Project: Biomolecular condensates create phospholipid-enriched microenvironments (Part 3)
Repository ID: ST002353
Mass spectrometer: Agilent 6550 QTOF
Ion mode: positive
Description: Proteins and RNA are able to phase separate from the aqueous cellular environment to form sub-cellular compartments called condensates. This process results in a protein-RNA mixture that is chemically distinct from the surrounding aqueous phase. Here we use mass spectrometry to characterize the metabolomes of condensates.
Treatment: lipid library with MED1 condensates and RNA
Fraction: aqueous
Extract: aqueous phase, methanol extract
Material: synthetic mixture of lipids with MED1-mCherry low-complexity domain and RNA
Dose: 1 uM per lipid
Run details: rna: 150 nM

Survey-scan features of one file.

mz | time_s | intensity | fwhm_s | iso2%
282.208 | 613 | 2.0e4 | 9 | -
212.118 | 614 | 2.7e4 | 7 | -
211.180 | 614 | 1.6e4 | 8 | -
187.071 | 615 | 1.6e4 | 9 | -
143.081 | 616 | 3.5e4 | 21 | -
249.073 | 617 | 2.4e4 | 6 | -
170.092 | 618 | 3.5e4 | 14 | -
317.067 | 618 | 2.7e4 | 6 | -
316.073 | 619 | 4.1e4 | 6 | -
921.220 | 619 | 3.5e4 | 5 | -
167.154 | 619 | 2.1e4 | 10 | -
233.114 | 619 | 1.8e4 | 16 | -
141.066 | 622 | 2.4e4 | 13 | -
183.076 | 624 | 4.3e4 | 9 | -
257.173 | 626 | 3.2e4 | 6 | -
153.139 | 626 | 2.5e4 | 6 | -
280.206 | 626 | 2.2e4 | 9 | -
323.135 | 626 | 1.8e4 | 5 | -
352.232 | 627 | 2.6e4 | 7 | -
185.165 | 628 | 3.6e4 | 7 | -
125.107 | 628 | 2.7e4 | 4 | -
222.149 | 628 | 2.6e4 | 7 | -
222.115 | 628 | 2.4e4 | 7 | -
174.077 | 628 | 2.2e4 | 7 | -
302.198 | 628 | 1.8e4 | 6 | -
139.123 | 630 | 3.2e4 | 7 | -
189.087 | 631 | 4.6e4 | 28 | -
171.149 | 632 | 2.7e4 | 5 | -
140.002 | 632 | 2.5e4 | 6 | -
149.010 | 633 | 4.9e4 | 6 | -
184.046 | 633 | 4.4e4 | 5 | -
185.092 | 634 | 4.6e4 | 6 | -
371.075 | 635 | 4.3e4 | 29 | -
299.106 | 635 | 3.5e4 | 5 | -
210.186 | 637 | 4.9e4 | 8 | -
239.176 | 637 | 4.7e4 | 4 | -
268.238 | 638 | 3.4e4 | 6 | -
365.167 | 640 | 4.1e4 | 6 | -
937.208 | 642 | 3.0e4 | 4 | -
371.076 | 649 | 3.2e4 | 12 | -
202.180 | 660 | 3.4e4 | 10 | -
201.087 | 660 | 2.2e4 | 25 | -
310.260 | 665 | 2.4e4 | 11 | -
182.154 | 665 | 1.5e4 | 6 | -
176.139 | 670 | 2.3e4 | 39 | -
279.206 | 670 | 2.0e4 | 21 | -
570.360 | 672 | 2.7e4 | 17 | -
473.265 | 674 | 1.7e4 | 147 | -
384.216 | 678 | 2.6e4 | 11 | -
191.103 | 681 | 3.7e4 | 10 | -
592.373 | 684 | 3.6e4 | 16 | -
263.236 | 684 | 9.9e3 | 8 | -
158.154 | 686 | 4.3e4 | 43 | -
60.044 | 693 | 1.5e4 | 167 | -
208.046 | 695 | 3.5e4 | 15 | -
179.020 | 696 | 2.1e4 | 13 | -
141.113 | 696 | 1.1e4 | 9 | -
614.386 | 697 | 3.4e4 | 16 | -
149.009 | 698 | 1.2e4 | 6 | -
215.150 | 704 | 3.7e4 | 14 | -
448.140 | 707 | 2.4e4 | 10 | -
370.243 | 708 | 4.2e4 | 172 | -
278.193 | 708 | 2.5e4 | 68 | -
922.010 | 710 | 1.1e4 | 56 | -
636.400 | 711 | 3.0e4 | 17 | -
367.094 | 715 | 3.6e4 | 137 | -
335.233 | 716 | 5.0e4 | 178 | -
353.235 | 719 | 1.2e4 | 137 | -
658.413 | 721 | 2.6e4 | 18 | -
371.253 | 723 | 1.7e4 | 157 | -
247.140 | 723 | 1.1e4 | 8 | -
379.183 | 724 | 1.6e4 | 104 | -
235.139 | 724 | 9.6e3 | 4 | -
102.055 | 725 | 2.8e4 | 16 | -
412.281 | 725 | 2.3e4 | 143 | -
159.076 | 725 | 2.1e4 | 16 | -
343.111 | 725 | 1.7e4 | 147 | -
461.359 | 726 | 1.4e4 | 149 | -
287.174 | 726 | 1.0e4 | 8 | -
60.062 | 726 | 8.8e3 | 6 | -
131.081 | 727 | 2.9e4 | 34 | -
241.216 | 728 | 9.6e3 | 14 | -
173.092 | 729 | 4.5e4 | 142 | -
247.167 | 729 | 2.0e4 | 35 | -
186.088 | 730 | 2.3e4 | 18 | -
143.082 | 731 | 2.7e4 | 183 | -
167.117 | 731 | 1.0e4 | 8 | -
183.149 | 733 | 1.4e4 | 11 | -
680.426 | 734 | 2.2e4 | 18 | -
282.229 | 736 | 1.6e4 | 13 | -
283.202 | 737 | 3.3e4 | 79 | -
915.227 | 739 | 1.0e4 | 29 | -
209.154 | 741 | 9.3e3 | 23 | -
184.133 | 745 | 4.1e4 | 10 | -
702.439 | 745 | 1.6e4 | 17 | -
384.257 | 746 | 3.1e4 | 178 | -
284.212 | 746 | 1.0e4 | 4 | -
279.206 | 747 | 1.7e4 | 173 | -
702.941 | 749 | 1.1e4 | 10 | -
185.140 | 751 | 1.6e4 | 13 | -
170.081 | 757 | 1.2e4 | 7 | -
724.452 | 761 | 1.2e4 | 11 | -
922.010 | 768 | 8.8e3 | 7 | -
278.192 | 769 | 1.8e4 | 142 | -
901.237 | 769 | 9.6e3 | 32 | -
171.124 | 771 | 4.7e4 | 13 | -
209.153 | 774 | 9.5e3 | 21 | -
420.332 | 786 | 1.1e4 | 77 | -
138.091 | 789 | 1.3e4 | 116 | -
209.153 | 790 | 1.1e4 | 26 | -
336.236 | 794 | 9.5e3 | 12 | -
199.108 | 795 | 1.7e4 | 17 | -
263.236 | 795 | 1.4e4 | 134 | -
269.139 | 795 | 1.1e4 | 46 | -
257.163 | 797 | 2.0e4 | 20 | -
203.105 | 806 | 2.4e4 | 330 | -
330.099 | 807 | 1.8e4 | 163 | -
259.178 | 809 | 2.1e4 | 15 | -
291.266 | 812 | 1.2e4 | 119 | -
309.206 | 813 | 1.3e4 | 54 | -
233.114 | 815 | 1.3e4 | 171 | -
257.163 | 817 | 1.6e4 | 12 | -
363.224 | 820 | 1.4e4 | 5 | -
385.091 | 827 | 5.0e4 | 83 | -
371.075 | 828 | 3.4e4 | 299 | -
236.097 | 830 | 1.3e4 | 8 | -
401.068 | 837 | 1.9e4 | 28 | -
398.075 | 839 | 2.7e4 | 32 | -
449.147 | 841 | 3.3e4 | 29 | -
327.206 | 842 | 7.7e3 | 8 | -
58.064 | 845 | 2.6e4 | 25 | -
481.303 | 846 | 1.5e4 | 23 | -
98.071 | 847 | 1.4e4 | 17 | -
494.335 | 847 | 1.2e4 | 15 | -
42.032 | 848 | 4.1e4 | 25 | -
555.318 | 848 | 1.5e4 | 25 | -
255.232 | 848 | 7.6e3 | 7 | -
83.060 | 850 | 1.9e4 | 21 | -
143.118 | 850 | 1.2e4 | 19 | -
425.276 | 850 | 1.2e4 | 19 | -
227.201 | 850 | 9.0e3 | 15 | -
901.238 | 850 | 8.2e3 | 11 | -
449.277 | 851 | 2.0e4 | 27 | -
252.240 | 851 | 1.3e4 | 37 | -
467.312 | 853 | 1.1e4 | 19 | -
463.292 | 854 | 9.7e3 | 18 | -
149.060 | 854 | 8.8e3 | 18 | -
255.123 | 854 | 8.2e3 | 18 | -
249.221 | 855 | 9.0e3 | 20 | -
263.236 | 858 | 1.3e4 | 33 | -
138.091 | 864 | 1.4e4 | 35 | -
233.114 | 866 | 1.1e4 | 10 | -
161.096 | 873 | 1.4e4 | 44 | -
129.066 | 874 | 1.3e4 | 29 | -
147.113 | 885 | 2.2e4 | 16 | -
323.135 | 886 | 3.0e4 | 312 | -
187.071 | 887 | 4.8e4 | 118 | -
261.108 | 908 | 2.2e4 | 128 | -
235.170 | 923 | 1.8e4 | 296 | -
279.160 | 940 | 1.8e4 | 279 | -
317.084 | 945 | 1.8e4 | 18 | -
331.100 | 947 | 1.8e4 | 21 | -
131.081 | 948 | 3.2e4 | 95 | -
119.082 | 951 | 2.9e4 | 18 | -
209.117 | 956 | 3.6e4 | 160 | -
238.116 | 956 | 2.9e4 | 247 | -
310.122 | 957 | 3.3e4 | 129 | -
306.130 | 960 | 2.9e4 | 132 | -
120.101 | 969 | 2.3e4 | 23 | -
629.153 | 993 | 3.4e4 | 42 | -
227.158 | 995 | 6.0e3 | 5 | -
121.051 | 997 | 8.1e3 | 8 | -
227.201 | 997 | 6.7e3 | 7 | -
352.155 | 999 | 1.2e4 | 28 | -
332.104 | 1002 | 1.2e4 | 36 | -
185.164 | 1003 | 1.4e4 | 41 | -
407.073 | 1008 | 1.1e4 | 33 | -
173.092 | 1009 | 9.5e3 | 69 | -
652.138 | 1010 | 6.8e3 | 50 | -
412.281 | 1016 | 1.2e4 | 44 | -
461.359 | 1017 | 1.0e4 | 64 | -
313.239 | 1017 | 8.2e3 | 19 | -
630.156 | 1017 | 5.3e3 | 18 | -
651.135 | 1018 | 2.5e4 | 63 | -
328.112 | 1018 | 1.6e4 | 47 | -
399.250 | 1018 | 9.1e3 | 58 | -
413.280 | 1019 | 5.0e3 | 11 | -
279.202 | 1020 | 1.3e4 | 232 | -
379.183 | 1020 | 1.1e4 | 26 | -
309.041 | 1020 | 8.9e3 | 54 | -
674.119 | 1021 | 6.4e3 | 48 | -
60.044 | 1021 | 5.7e3 | 63 | -
119.086 | 1022 | 8.4e3 | 47 | -
296.209 | 1022 | 4.8e3 | 56 | -
259.197 | 1024 | 3.7e3 | 22 | -
1009.170 | 1025 | 4.3e3 | 28 | -
195.102 | 1025 | 4.0e3 | 13 | -
194.118 | 1025 | 3.9e3 | 40 | -
287.233 | 1025 | 3.6e3 | 15 | -
371.253 | 1026 | 2.0e4 | 64 | -
263.200 | 1026 | 3.9e3 | 10 | -
427.282 | 1027 | 9.1e3 | 45 | -
473.265 | 1027 | 8.8e3 | 88 | -
318.938 | 1027 | 5.2e3 | 44 | -
219.103 | 1027 | 3.4e3 | 32 | -
368.255 | 1028 | 3.7e4 | 73 | -
368.096 | 1028 | 6.7e3 | 38 | -
169.086 | 1028 | 4.1e3 | 40 | -
299.256 | 1028 | 4.1e3 | 41 | -
696.101 | 1028 | 4.0e3 | 131 | -
643.345 | 1028 | 3.8e3 | 18 | -
228.232 | 1028 | 3.4e3 | 42 | -
354.238 | 1028 | 3.1e3 | 32 | -
354.284 | 1028 | 2.7e3 | 20 | -
449.337 | 1028 | 2.4e3 | 35 | -
359.184 | 1029 | 4.2e3 | 20 | -
281.248 | 1029 | 2.6e3 | 43 | -
208.134 | 1029 | 2.2e3 | 10 | -
665.150 | 1030 | 5.2e3 | 59 | -
339.225 | 1030 | 3.8e3 | 111 | -
344.222 | 1030 | 3.1e3 | 9 | -
208.170 | 1030 | 3.1e3 | 32 | -
292.192 | 1030 | 3.0e3 | 21 | -
195.137 | 1030 | 2.8e3 | 52 | -
397.342 | 1030 | 2.4e3 | 32 | -
218.139 | 1030 | 2.4e3 | 16 | -
253.216 | 1031 | 3.4e3 | 26 | -
129.102 | 1031 | 2.6e3 | 36 | -
227.128 | 1031 | 2.5e3 | 7 | -
193.122 | 1031 | 2.4e3 | 30 | -
155.107 | 1031 | 2.4e3 | 10 | -
451.316 | 1031 | 2.2e3 | 17 | -
331.260 | 1031 | 2.1e3 | 12 | -
313.274 | 1032 | 4.6e3 | 29 | -
235.203 | 1032 | 3.3e3 | 37 | -
102.091 | 1032 | 2.2e3 | 7 | -
285.132 | 1032 | 2.0e3 | 14 | -
143.117 | 1032 | 1.9e3 | 8 | -
673.116 | 1033 | 1.9e4 | 91 | -
355.296 | 1033 | 4.5e3 | 12 | -
285.241 | 1033 | 3.9e3 | 32 | -
462.362 | 1033 | 3.1e3 | 25 | -
273.216 | 1033 | 2.7e3 | 7 | -
331.222 | 1033 | 2.5e3 | 6 | -
415.243 | 1033 | 2.3e3 | 17 | -
748.483 | 1033 | 2.2e3 | 24 | -
313.144 | 1034 | 3.5e3 | 49 | -
259.163 | 1034 | 2.8e3 | 16 | -
115.040 | 1034 | 2.7e3 | 7 | -
253.108 | 1034 | 2.6e3 | 15 | -
345.238 | 1034 | 2.2e3 | 8 | -
250.185 | 1034 | 2.2e3 | 14 | -
372.318 | 1034 | 2.0e3 | 6 | -
335.181 | 1035 | 8.6e3 | 39 | -
376.211 | 1035 | 4.8e3 | 38 | -
335.331 | 1035 | 4.3e3 | 17 | -
278.264 | 1035 | 3.1e3 | 20 | -
257.210 | 1035 | 2.9e3 | 27 | -
308.279 | 1035 | 2.8e3 | 29 | -
210.119 | 1035 | 2.8e3 | 20 | -
355.226 | 1035 | 2.8e3 | 10 | -
203.143 | 1035 | 2.4e3 | 12 | -
233.189 | 1035 | 2.1e3 | 7 | -
269.174 | 1036 | 5.5e3 | 22 | -
399.320 | 1036 | 3.1e3 | 16 | -
273.177 | 1036 | 2.9e3 | 12 | -
357.203 | 1036 | 2.7e3 | 44 | -
363.321 | 1036 | 2.6e3 | 40 | -
356.316 | 1036 | 2.4e3 | 6 | -
1040.099 | 1036 | 2.0e3 | 5 | -
289.214 | 1036 | 1.9e3 | 5 | -
120.101 | 1036 | 1.9e3 | 17 | -
308.187 | 1036 | 1.8e3 | 12 | -
660.082 | 1037 | 3.9e3 | 36 | -
256.192 | 1037 | 2.8e3 | 76 | -
230.176 | 1037 | 2.3e3 | 13 | -
421.332 | 1037 | 2.1e3 | 19 | -
387.285 | 1037 | 1.8e3 | 14 | -
474.268 | 1038 | 3.1e3 | 63 | -
210.121 | 1038 | 2.9e3 | 17 | -
109.101 | 1038 | 2.5e3 | 45 | -
267.230 | 1038 | 2.3e3 | 25 | -
231.096 | 1038 | 2.3e3 | 19 | -
338.239 | 1038 | 2.1e3 | 7 | -
344.015 | 1039 | 7.9e3 | 36 | -
271.226 | 1039 | 4.6e3 | 40 | -
271.199 | 1039 | 3.5e3 | 38 | -
345.201 | 1039 | 3.1e3 | 50 | -
314.240 | 1039 | 2.8e3 | 15 | -
314.271 | 1039 | 2.3e3 | 18 | -
211.170 | 1039 | 2.0e3 | 12 | -
401.300 | 1039 | 2.0e3 | 19 | -
704.046 | 1040 | 6.2e3 | 38 | -
184.968 | 1040 | 4.1e3 | 14 | -
411.359 | 1040 | 2.6e3 | 24 | -
260.163 | 1040 | 2.5e3 | 6 | -
415.316 | 1040 | 2.2e3 | 9 | -
369.997 | 1040 | 2.1e3 | 12 | -
695.098 | 1041 | 1.4e4 | 162 | -
487.302 | 1041 | 2.9e3 | 34 | -
149.000 | 1041 | 2.4e3 | 5 | -
318.915 | 1041 | 2.3e3 | 19 | -
245.185 | 1041 | 2.2e3 | 12 | -
353.083 | 1041 | 2.0e3 | 15 | -
749.014 | 1041 | 1.5e3 | 6 | -
682.064 | 1042 | 4.6e3 | 35 | -
638.100 | 1042 | 2.9e3 | 29 | -
387.978 | 1042 | 2.9e3 | 45 | -
303.269 | 1042 | 2.7e3 | 40 | -
123.081 | 1042 | 2.3e3 | 25 | -
342.198 | 1042 | 2.2e3 | 18 | -
111.054 | 1042 | 2.0e3 | 21 | -
283.263 | 1043 | 4.8e3 | 96 | -
204.124 | 1043 | 3.0e3 | 6 | -
106.996 | 1043 | 2.6e3 | 9 | -
357.311 | 1043 | 2.4e3 | 10 | -
264.240 | 1043 | 2.3e3 | 8 | -
319.260 | 1043 | 2.1e3 | 15 | -
181.085 | 1043 | 2.1e3 | 12 | -
342.300 | 1043 | 1.8e3 | 15 | -
278.146 | 1044 | 3.3e3 | 22 | -
270.143 | 1044 | 2.3e3 | 11 | -
373.267 | 1044 | 2.2e3 | 10 | -
705.048 | 1044 | 2.0e3 | 15 | -
203.142 | 1044 | 1.9e3 | 4 | -
143.117 | 1044 | 1.7e3 | 5 | -
726.028 | 1045 | 7.2e3 | 34 | -
367.258 | 1045 | 2.6e3 | 7 | -
427.352 | 1045 | 2.3e3 | 18 | -
197.118 | 1045 | 2.0e3 | 9 | -
748.010 | 1046 | 4.9e3 | 41 | -
289.249 | 1046 | 3.3e3 | 7 | -
141.065 | 1046 | 2.8e3 | 43 | -
399.316 | 1046 | 2.8e3 | 37 | -
364.182 | 1046 | 2.8e3 | 24 | -
288.161 | 1046 | 2.1e3 | 8 | -
239.201 | 1046 | 2.0e3 | 8 | -
302.020 | 1047 | 4.9e3 | 32 | -
287.234 | 1047 | 3.5e3 | 38 | -
153.090 | 1047 | 3.1e3 | 63 | -
199.133 | 1047 | 2.6e3 | 25 | -
355.321 | 1047 | 1.9e3 | 9 | -
292.274 | 1047 | 1.9e3 | 11 | -
295.261 | 1047 | 1.8e3 | 17 | -
435.034 | 1047 | 1.6e3 | 6 | -
365.996 | 1048 | 4.3e3 | 40 | -
273.221 | 1048 | 3.3e3 | 13 | -
275.257 | 1048 | 2.9e3 | 44 | -
232.155 | 1048 | 2.7e3 | 31 | -
382.243 | 1048 | 1.8e3 | 7 | -
341.276 | 1049 | 4.5e3 | 28 | -
259.205 | 1049 | 3.3e3 | 8 | -
197.080 | 1049 | 2.2e3 | 35 | -
308.299 | 1049 | 2.0e3 | 9 | -
675.468 | 1049 | 2.0e3 | 25 | -
250.188 | 1049 | 1.7e3 | 5 | -
385.132 | 1050 | 2.5e3 | 29 | -
658.965 | 1050 | 1.7e3 | 9 | -
243.195 | 1051 | 2.7e3 | 38 | -
259.165 | 1051 | 2.5e3 | 27 | -
227.129 | 1051 | 2.4e3 | 6 | -
145.098 | 1051 | 2.0e3 | 15 | -
370.171 | 1051 | 1.6e3 | 6 | -
357.274 | 1052 | 3.3e3 | 30 | -
471.977 | 1052 | 3.1e3 | 50 | -
289.106 | 1052 | 3.0e3 | 27 | -
355.224 | 1052 | 2.7e3 | 14 | -
245.187 | 1052 | 2.7e3 | 17 | -
353.169 | 1052 | 2.1e3 | 13 | -
355.292 | 1053 | 4.5e3 | 34 | -
389.974 | 1054 | 3.5e4 | 45 | -
507.943 | 1054 | 9.0e3 | 44 | -
718.083 | 1054 | 3.6e3 | 122 | -
369.996 | 1054 | 2.5e3 | 11 | -
275.236 | 1054 | 2.4e3 | 52 | -
137.096 | 1054 | 2.2e3 | 8 | -
343.292 | 1054 | 2.1e3 | 18 | -
218.139 | 1054 | 1.9e3 | 7 | -
324.003 | 1055 | 3.9e3 | 36 | -
369.306 | 1055 | 3.4e3 | 35 | -
421.335 | 1055 | 2.7e3 | 14 | -
336.078 | 1055 | 2.6e3 | 8 | -
354.284 | 1055 | 2.4e3 | 4 | -
341.305 | 1055 | 2.2e3 | 10 | -
292.232 | 1055 | 2.0e3 | 11 | -
643.169 | 1055 | 1.6e3 | 15 | -
285.172 | 1056 | 4.1e3 | 52 | -
769.992 | 1056 | 3.5e3 | 46 | -
289.248 | 1056 | 3.4e3 | 25 | -
239.089 | 1056 | 2.1e3 | 27 | -
332.954 | 1056 | 2.1e3 | 19 | -
554.992 | 1056 | 2.0e3 | 16 | -
153.063 | 1057 | 7.7e3 | 122 | -
341.269 | 1057 | 4.2e3 | 8 | -
292.192 | 1057 | 2.9e3 | 19 | -
167.106 | 1057 | 2.9e3 | 19 | -
185.118 | 1057 | 2.5e3 | 22 | -
717.080 | 1058 | 1.3e4 | 147 | -
259.198 | 1058 | 3.1e3 | 10 | -
427.288 | 1058 | 2.7e3 | 25 | -
